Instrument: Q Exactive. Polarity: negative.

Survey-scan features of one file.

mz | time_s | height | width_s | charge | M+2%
199.025 | 298 | 4.3e4 | 15 | - | -
100.986 | 300 | 6.0e4 | 67 | - | -
84.046 | 300 | 5.9e4 | 19 | - | -
83.025 | 300 | 4.8e4 | 25 | - | -
146.025 | 300 | 4.6e4 | 13 | - | -
236.005 | 301 | 1.1e5 | 28 | - | -
153.067 | 301 | 7.8e4 | 34 | - | -
191.011 | 301 | 5.7e4 | 13 | - | -
112.004 | 301 | 5.2e4 | 45 | - | -
185.082 | 301 | 4.3e4 | 43 | - | -
171.078 | 303 | 4.7e5 | 21 | - | -
277.021 | 303 | 1.3e5 | 6 | - | -
376.070 | 303 | 1.3e5 | 6 | - | -
143.035 | 303 | 6.7e4 | 33 | - | -
82.030 | 303 | 4.9e4 | 31 | - | -
254.698 | 303 | 4.3e4 | 7 | - | -
154.088 | 304 | 6.4e4 | 60 | - | -
587.092 | 306 | 6.3e4 | 40 | 1 | -
347.043 | 306 | 1.4e5 | 18 | 1 | -
145.034 | 306 | 6.8e4 | 73 | - | -
121.041 | 306 | 5.2e4 | 13 | - | -
130.051 | 307 | 1.4e5 | 22 | - | -
125.900 | 307 | 7.9e4 | 7 | - | -
551.106 | 307 | 6.0e4 | 63 | - | -
148.034 | 309 | 4.7e4 | 15 | - | -
855.172 | 310 | 8.4e4 | 39 | - | -
129.014 | 310 | 7.7e4 | 21 | - | -
109.041 | 310 | 5.8e4 | 30 | - | -
142.051 | 310 | 4.9e4 | 73 | - | -
215.068 | 310 | 4.9e4 | 52 | - | -
929.206 | 310 | 4.2e4 | 24 | - | -
294.994 | 312 | 2.0e5 | 96 | - | -
372.972 | 313 | 1.6e5 | 58 | 1 | -
345.028 | 313 | 4.4e5 | 63 | 1 | -
114.020 | 313 | 2.2e5 | 118 | - | -
319.049 | 313 | 1.9e5 | 18 | 1 | -
136.101 | 313 | 1.3e5 | 49 | - | -
344.032 | 313 | 1.3e5 | 59 | - | -
291.053 | 313 | 9.0e4 | 21 | - | -
172.958 | 313 | 5.2e4 | 10 | - | -
131.085 | 315 | 6.3e4 | 21 | - | -
103.999 | 315 | 5.0e4 | 31 | - | -
303.498 | 316 | 7.8e4 | 10 | - | -
366.352 | 316 | 5.6e4 | 12 | - | -
125.900 | 316 | 9.2e4 | 15 | - | -
318.065 | 316 | 8.2e4 | 39 | - | -
191.011 | 316 | 6.7e4 | 21 | - | -
238.979 | 316 | 5.7e4 | 12 | - | -
225.052 | 316 | 5.4e4 | 16 | - | -
214.833 | 316 | 4.4e4 | 19 | - | -
125.036 | 318 | 5.1e4 | 28 | - | -
869.187 | 319 | 5.6e4 | 31 | - | -
121.041 | 319 | 4.9e4 | 13 | - | -
255.063 | 321 | 1.0e5 | 34 | - | -
83.025 | 321 | 5.4e4 | 31 | - | -
192.067 | 321 | 4.6e4 | 22 | - | -
96.009 | 321 | 4.5e4 | 10 | - | -
94.030 | 321 | 4.5e4 | 7 | - | -
335.080 | 321 | 4.4e4 | 22 | - | -
145.051 | 321 | 4.3e4 | 19 | - | -
195.042 | 321 | 4.2e4 | 22 | - | -
214.036 | 321 | 4.2e4 | 6 | - | -
156.031 | 321 | 4.2e4 | 22 | - | -
536.096 | 322 | 8.9e4 | 56 | - | -
107.934 | 322 | 4.9e4 | 48 | - | -
93.035 | 322 | 4.6e4 | 13 | - | -
151.052 | 325 | 7.4e4 | 34 | - | -
129.014 | 327 | 7.9e4 | 19 | - | -
260.531 | 328 | 8.7e4 | 27 | - | -
254.079 | 328 | 4.3e4 | 30 | - | -
343.053 | 330 | 1.3e5 | 39 | - | -
260.035 | 330 | 1.5e5 | 45 | - | -
520.072 | 330 | 9.1e4 | 58 | - | -
465.101 | 330 | 7.3e4 | 28 | - | -
190.055 | 330 | 4.4e4 | 9 | - | -
260.029 | 331 | 2.4e5 | 58 | - | -
244.047 | 331 | 1.7e5 | 31 | - | -
378.049 | 331 | 7.5e4 | 21 | - | -
273.073 | 331 | 6.5e4 | 45 | - | -
122.025 | 331 | 4.2e4 | 24 | - | -
87.009 | 333 | 3.5e5 | 97 | - | -
169.015 | 333 | 7.9e4 | 45 | - | -
433.081 | 333 | 7.7e4 | 25 | - | -
129.015 | 334 | 8.6e4 | 12 | - | -
541.051 | 334 | 5.6e4 | 54 | - | -
171.042 | 336 | 2.8e5 | 28 | - | -
188.029 | 336 | 7.9e4 | 28 | - | -
153.031 | 336 | 6.1e4 | 22 | - | -
519.069 | 337 | 2.8e5 | 57 | - | -
577.124 | 337 | 9.3e4 | 54 | - | -
378.037 | 337 | 7.5e4 | 48 | - | -
128.980 | 337 | 7.0e4 | 12 | - | -
129.015 | 339 | 1.2e5 | 12 | - | -
363.057 | 339 | 4.6e4 | 6 | - | -
111.020 | 340 | 3.4e5 | 36 | - | -
191.011 | 340 | 9.8e4 | 16 | - | -
137.025 | 340 | 5.6e4 | 19 | - | -
350.043 | 340 | 4.3e4 | 7 | - | -
379.033 | 342 | 2.6e5 | 81 | 1 | -
256.047 | 342 | 1.7e5 | 72 | - | -
159.030 | 342 | 1.6e5 | 28 | - | -
423.060 | 342 | 1.1e5 | 69 | - | -
361.023 | 342 | 9.8e4 | 37 | - | -
129.058 | 342 | 8.9e4 | 9 | - | -
163.018 | 342 | 6.3e4 | 19 | - | -
145.009 | 342 | 6.1e4 | 6 | - | -
96.978 | 342 | 5.4e4 | 7 | - | -
461.075 | 343 | 1.1e5 | 34 | - | -
191.089 | 343 | 7.3e4 | 15 | - | -
131.085 | 343 | 5.9e4 | 15 | - | -
322.068 | 343 | 5.5e4 | 27 | - | -
130.993 | 343 | 5.3e4 | 12 | - | -
109.041 | 343 | 5.0e4 | 6 | - | -
199.013 | 343 | 4.5e4 | 7 | - | -
261.062 | 345 | 2.1e5 | 33 | - | -
152.036 | 345 | 6.2e4 | 57 | - | -
188.021 | 345 | 5.5e4 | 37 | - | -
206.067 | 345 | 4.9e4 | 21 | - | -
390.049 | 346 | 5.6e5 | 62 | - | -
291.036 | 346 | 5.1e4 | 9 | - | -
96.009 | 346 | 4.4e4 | 18 | - | -
417.030 | 348 | 1.2e5 | 39 | 1 | -
487.021 | 349 | 9.1e4 | 23 | - | -
171.030 | 349 | 9.1e4 | 46 | - | -
86.025 | 349 | 6.8e4 | 106 | - | -
400.034 | 349 | 6.3e4 | 18 | - | -
351.057 | 349 | 5.0e4 | 19 | - | -
233.041 | 349 | 4.7e4 | 6 | - | -
392.048 | 350 | 2.8e5 | 27 | - | -
216.015 | 351 | 3.7e5 | 34 | - | -
129.014 | 351 | 2.2e5 | 15 | - | -
219.015 | 351 | 2.1e5 | 40 | - | -
259.046 | 351 | 2.1e5 | 61 | - | -
293.052 | 351 | 1.8e5 | 23 | - | -
389.053 | 351 | 1.5e5 | 49 | - | -
125.900 | 351 | 9.7e4 | 18 | - | -
397.063 | 351 | 8.7e4 | 19 | - | -
352.090 | 351 | 7.5e4 | 13 | - | -
113.036 | 351 | 7.2e4 | 18 | - | -
410.059 | 351 | 6.8e4 | 24 | - | -
194.869 | 351 | 6.4e4 | 15 | - | -
337.907 | 351 | 5.5e4 | 24 | - | -
313.018 | 351 | 4.8e4 | 31 | - | -
466.103 | 351 | 4.4e4 | 85 | - | -
373.023 | 352 | 4.2e5 | 39 | - | -
418.044 | 352 | 1.3e5 | 25 | 1 | -
381.032 | 352 | 5.4e5 | 30 | - | -
395.048 | 352 | 5.4e5 | 26 | - | -
321.064 | 352 | 4.9e5 | 28 | - | -
220.047 | 352 | 4.3e5 | 70 | - | -
191.039 | 352 | 4.3e5 | 28 | - | -
228.994 | 352 | 4.2e5 | 24 | - | -
366.040 | 352 | 3.1e5 | 20 | - | -
382.064 | 352 | 3.0e5 | 21 | - | -
141.020 | 352 | 2.5e5 | 15 | - | -
100.004 | 352 | 2.5e5 | 40 | - | -
200.021 | 352 | 2.4e5 | 34 | - | -
273.026 | 352 | 2.3e5 | 30 | - | -
158.994 | 352 | 2.3e5 | 46 | - | -
327.058 | 352 | 2.2e5 | 48 | - | -
412.074 | 352 | 1.7e5 | 24 | - | -
295.031 | 352 | 1.6e5 | 22 | - | -
208.986 | 352 | 1.6e5 | 33 | - | -
86.033 | 352 | 1.5e5 | 18 | - | -
191.090 | 352 | 1.3e5 | 19 | - | -
190.949 | 352 | 1.3e5 | 13 | - | -
94.030 | 352 | 1.2e5 | 10 | - | -
173.002 | 352 | 1.1e5 | 9 | - | -
207.015 | 352 | 1.1e5 | 60 | - | -
163.018 | 352 | 1.1e5 | 7 | - | -
411.043 | 352 | 9.3e4 | 34 | - | -
228.000 | 352 | 8.5e4 | 19 | - | -
403.063 | 352 | 8.3e4 | 18 | - | -
188.021 | 352 | 7.5e4 | 6 | - | -
336.034 | 352 | 6.8e4 | 7 | - | -
237.026 | 352 | 6.5e4 | 13 | - | -
322.051 | 352 | 6.0e4 | 21 | - | -
394.068 | 352 | 5.9e4 | 21 | - | -
162.969 | 352 | 5.5e4 | 6 | - | -
275.089 | 352 | 5.2e4 | 16 | - | -
234.987 | 352 | 5.0e4 | 4 | - | -
386.035 | 352 | 4.4e4 | 25 | - | -
107.934 | 352 | 4.4e4 | 6 | - | -
231.051 | 352 | 4.2e4 | 12 | - | -
129.015 | 354 | 2.4e5 | 13 | - | -
395.064 | 354 | 1.8e5 | 28 | - | -
128.980 | 354 | 1.6e5 | 15 | - | -
422.060 | 354 | 1.1e5 | 7 | - | -
235.027 | 354 | 8.6e4 | 3 | - | -
214.833 | 354 | 8.5e4 | 12 | - | -
232.047 | 354 | 7.8e4 | 12 | - | -
196.867 | 354 | 7.7e4 | 6 | - | -
247.064 | 354 | 7.7e4 | 9 | - | -
392.074 | 354 | 6.8e4 | 43 | - | -
537.054 | 354 | 5.3e4 | 30 | - | -
459.026 | 354 | 5.1e4 | 10 | - | -
443.026 | 354 | 5.1e4 | 3 | - | -
350.034 | 354 | 4.2e4 | 6 | - | -
575.076 | 354 | 4.2e4 | 15 | - | -
320.068 | 355 | 1.2e5 | 27 | - | -
131.024 | 355 | 2.5e5 | 36 | - | -
129.025 | 355 | 2.1e5 | 36 | - | -
129.024 | 355 | 2.0e5 | 28 | - | -
115.040 | 355 | 9.5e4 | 72 | - | -
201.041 | 355 | 9.3e4 | 31 | - | -
145.003 | 355 | 8.2e4 | 28 | - | -
512.090 | 355 | 7.4e4 | 25 | - | -
172.948 | 355 | 5.4e4 | 6 | - | -
417.048 | 355 | 4.7e4 | 12 | - | -
394.041 | 355 | 4.4e4 | 15 | - | -
127.004 | 357 | 2.9e5 | 37 | - | -
373.063 | 357 | 2.7e5 | 37 | - | -
351.022 | 357 | 2.7e5 | 30 | 1 | -
118.015 | 357 | 2.5e5 | 33 | - | -
281.016 | 357 | 2.5e5 | 22 | 1 | -
431.069 | 357 | 2.4e5 | 24 | - | -
275.041 | 357 | 1.5e5 | 25 | - | -
235.035 | 357 | 1.4e5 | 37 | - | -
390.073 | 357 | 1.3e5 | 50 | - | -
335.027 | 357 | 1.2e5 | 34 | - | -
209.067 | 357 | 9.7e4 | 30 | - | -
130.999 | 357 | 9.6e4 | 30 | - | -
367.042 | 357 | 9.3e4 | 12 | 1 | -
387.019 | 357 | 9.2e4 | 37 | 1 | -
305.052 | 357 | 8.4e4 | 13 | - | -
186.041 | 357 | 7.7e4 | 18 | - | -
245.031 | 357 | 7.7e4 | 10 | - | -
150.049 | 357 | 7.5e4 | 22 | - | -
179.020 | 357 | 7.4e4 | 15 | - | -
137.941 | 357 | 5.9e4 | 6 | - | -
354.961 | 357 | 5.7e4 | 4 | - | -
259.010 | 357 | 5.3e4 | 13 | - | -
181.012 | 357 | 5.0e4 | 15 | - | -
406.032 | 357 | 4.8e4 | 31 | - | -
369.008 | 358 | 1.6e5 | 28 | - | -
396.051 | 358 | 8.1e4 | 29 | - | -
321.047 | 358 | 4.1e5 | 24 | - | -
218.031 | 358 | 3.3e5 | 27 | - | -
357.057 | 358 | 2.2e5 | 31 | - | -
348.063 | 358 | 2.1e5 | 24 | - | -
217.036 | 358 | 2.0e5 | 49 | - | -
393.038 | 358 | 1.7e5 | 33 | - | -
287.005 | 358 | 1.6e5 | 19 | - | -
217.016 | 358 | 1.5e5 | 48 | - | -
353.037 | 358 | 1.4e5 | 39 | - | -
557.066 | 358 | 1.3e5 | 13 | - | -
583.061 | 358 | 1.2e5 | 19 | 1 | -
162.041 | 358 | 1.1e5 | 25 | - | -
176.029 | 358 | 1.1e5 | 21 | - | -
125.900 | 358 | 1.0e5 | 6 | - | -
163.018 | 358 | 1.0e5 | 10 | - | -
178.044 | 358 | 1.0e5 | 28 | - | -
565.051 | 358 | 9.6e4 | 15 | - | -
469.011 | 358 | 8.6e4 | 23 | - | -
484.095 | 358 | 8.2e4 | 23 | - | -
374.026 | 358 | 6.6e4 | 18 | - | -
461.025 | 358 | 6.6e4 | 21 | - | -
162.970 | 358 | 5.6e4 | 6 | - | -
325.019 | 358 | 5.4e4 | 13 | - | -
343.030 | 358 | 5.1e4 | 66 | - | -
420.072 | 358 | 4.5e4 | 19 | - | -
443.014 | 359 | 4.3e4 | 34 | - | -
193.024 | 360 | 4.8e5 | 37 | - | -
124.988 | 360 | 3.1e5 | 27 | - | -
381.079 | 360 | 1.9e5 | 18 | 1 | 8
160.062 | 360 | 1.6e5 | 79 | - | -
116.983 | 360 | 1.5e5 | 40 | - | -
372.027 | 360 | 1.2e5 | 35 | - | -
382.036 | 360 | 1.0e5 | 14 | - | -
384.098 | 360 | 1.0e5 | 14 | - | -
292.031 | 360 | 9.3e4 | 16 | - | -
308.987 | 360 | 8.8e4 | 27 | - | -
429.053 | 360 | 8.4e4 | 19 | - | -
192.040 | 360 | 8.3e4 | 15 | - | -
156.031 | 360 | 7.5e4 | 36 | - | -
251.018 | 360 | 6.9e4 | 23 | - | -
366.058 | 360 | 6.4e4 | 24 | - | -
204.086 | 360 | 6.1e4 | 19 | - | -
84.017 | 360 | 5.7e4 | 21 | - | -
261.942 | 360 | 5.1e4 | 7 | - | -
372.039 | 360 | 4.5e4 | 12 | - | -
175.014 | 361 | 2.2e5 | 24 | - | -
129.058 | 361 | 1.7e5 | 21 | - | -
250.057 | 361 | 1.2e5 | 17 | - | -
138.020 | 361 | 1.1e5 | 45 | - | -
149.034 | 361 | 1.1e5 | 19 | - | -
399.043 | 361 | 1.0e5 | 22 | - | -
383.068 | 361 | 7.5e4 | 10 | - | -
112.004 | 361 | 7.2e4 | 45 | - | -
173.070 | 361 | 6.6e4 | 24 | - | -
127.897 | 361 | 5.0e4 | 15 | - | -
367.070 | 362 | 5.2e4 | 19 | - | -
203.083 | 363 | 5.6e5 | 24 | - | -
148.044 | 363 | 4.0e5 | 27 | - | -
319.031 | 363 | 1.8e5 | 34 | - | -
210.034 | 363 | 1.6e5 | 39 | - | -
103.023 | 363 | 8.0e4 | 24 | - | -
539.053 | 363 | 6.0e4 | 19 | - | -
194.991 | 363 | 5.9e4 | 6 | - | -
221.050 | 363 | 5.1e4 | 9 | - | -
247.046 | 363 | 4.8e4 | 6 | - | -
152.981 | 363 | 4.5e4 | 6 | - | -
201.088 | 364 | 3.1e5 | 19 | - | -
125.900 | 364 | 1.1e5 | 6 | - | -
214.120 | 364 | 1.1e5 | 21 | - | -
226.013 | 364 | 5.0e4 | 43 | - | -
428.058 | 365 | 4.4e4 | 7 | - | -
154.058 | 365 | 5.5e5 | 24 | - | -
419.069 | 365 | 3.3e5 | 28 | - | -
407.028 | 365 | 1.6e5 | 29 | - | -
128.981 | 365 | 1.5e5 | 13 | - | -
190.950 | 365 | 1.3e5 | 13 | - | -
405.030 | 365 | 1.1e5 | 29 | - | -
338.045 | 365 | 9.1e4 | 18 | - | -
313.005 | 365 | 9.1e4 | 13 | - | -
454.089 | 365 | 8.9e4 | 23 | - | -
123.057 | 365 | 8.4e4 | 22 | - | -
456.089 | 365 | 7.7e4 | 15 | - | -
172.949 | 365 | 7.2e4 | 12 | - | -
288.042 | 365 | 5.9e4 | 7 | - | -
492.081 | 365 | 5.3e4 | 4 | - | -
174.017 | 365 | 5.2e4 | 6 | - | -
162.013 | 365 | 5.1e4 | 6 | - | -
435.959 | 365 | 5.0e4 | 15 | - | -
127.999 | 365 | 4.8e4 | 37 | - | -
558.069 | 365 | 4.3e4 | 13 | - | -
408.048 | 367 | 3.7e5 | 44 | - | -
289.038 | 367 | 2.1e5 | 34 | - | -
599.021 | 367 | 2.1e5 | 6 | - | -
410.047 | 367 | 1.8e5 | 45 | - | -
163.018 | 367 | 1.0e5 | 12 | - | -
425.004 | 367 | 9.5e4 | 6 | - | -
292.068 | 367 | 8.6e4 | 11 | - | -
181.012 | 367 | 7.9e4 | 33 | - | -
188.021 | 367 | 7.5e4 | 19 | - | -
346.042 | 367 | 6.8e4 | 27 | - | -
146.025 | 367 | 6.5e4 | 13 | - | -
232.047 | 367 | 6.3e4 | 29 | - | -
162.970 | 367 | 6.3e4 | 15 | - | -
169.015 | 367 | 5.8e4 | 13 | - | -
555.067 | 367 | 5.7e4 | 28 | - | -
233.042 | 367 | 4.7e4 | 3 | - | -
281.249 | 368 | 2.7e5 | 4 | - | -
129.058 | 368 | 1.1e5 | 24 | - | -
191.092 | 368 | 1.0e5 | 6 | - | -
683.115 | 368 | 8.1e4 | 39 | - | -
293.998 | 368 | 6.6e4 | 16 | - | -
255.019 | 368 | 5.5e4 | 21 | - | -
396.069 | 368 | 4.9e4 | 4 | - | -
374.067 | 368 | 4.6e4 | 24 | - | -
406.044 | 370 | 1.9e5 | 63 | - | -
191.030 | 370 | 1.2e5 | 7 | - | -
423.040 | 370 | 8.2e4 | 24 | - | -
129.026 | 370 | 6.3e4 | 9 | - | -
100.986 | 370 | 4.9e4 | 15 | - | -
129.015 | 374 | 1.4e5 | 9 | - | -
228.052 | 374 | 1.2e5 | 45 | - | -
400.074 | 374 | 5.7e4 | 12 | - | -
377.035 | 374 | 5.3e4 | 21 | - | -
391.054 | 376 | 6.3e4 | 7 | - | -
188.029 | 376 | 5.6e4 | 9 | - | -
212.835 | 376 | 5.0e4 | 7 | - | -
153.031 | 376 | 4.6e4 | 9 | - | -
168.030 | 376 | 4.2e4 | 7 | - | -
157.087 | 377 | 8.7e4 | 121 | - | -
328.061 | 377 | 4.9e4 | 15 | - | -
410.095 | 377 | 4.6e4 | 4 | - | -
281.028 | 377 | 4.4e4 | 37 | - | -
364.042 | 379 | 4.0e5 | 80 | - | -
359.024 | 379 | 6.8e4 | 42 | - | -
145.003 | 379 | 5.4e4 | 9 | - | -
206.067 | 380 | 5.9e4 | 57 | - | -
129.015 | 382 | 1.2e5 | 9 | - | -
397.009 | 382 | 9.2e4 | 24 | - | -
191.089 | 382 | 7.3e4 | 23 | - | -
125.900 | 382 | 7.2e4 | 13 | - | -
163.080 | 382 | 6.8e4 | 42 | - | -
194.989 | 382 | 4.8e4 | 9 | - | -
86.025 | 383 | 5.6e4 | 57 | - | -
464.086 | 383 | 4.5e4 | 7 | - | -
147.947 | 385 | 1.1e5 | 97 | - | -
129.024 | 385 | 9.5e4 | 18 | - | -
261.043 | 386 | 3.6e5 | 23 | 1 | -
380.053 | 386 | 2.4e5 | 39 | - | -
382.053 | 386 | 1.3e5 | 40 | - | -
260.046 | 386 | 1.0e5 | 4 | - | -
369.015 | 386 | 9.9e4 | 8 | - | -
125.900 | 386 | 7.1e4 | 6 | - | -
439.055 | 386 | 6.8e4 | 70 | - | -
169.099 | 386 | 6.1e4 | 65 | - | -
869.151 | 386 | 5.7e4 | 26 | - | -
238.979 | 386 | 5.4e4 | 16 | - | -
390.982 | 386 | 4.8e4 | 36 | - | -
316.037 | 386 | 4.3e4 | 16 | - | -
577.085 | 386 | 4.3e4 | 36 | - | -
408.060 | 388 | 4.0e5 | 42 | - | -
427.055 | 388 | 2.6e5 | 16 | 1 | -
426.071 | 388 | 2.0e5 | 5 | - | -
599.020 | 388 | 1.2e5 | 3 | - | -
347.043 | 388 | 7.4e4 | 8 | - | -
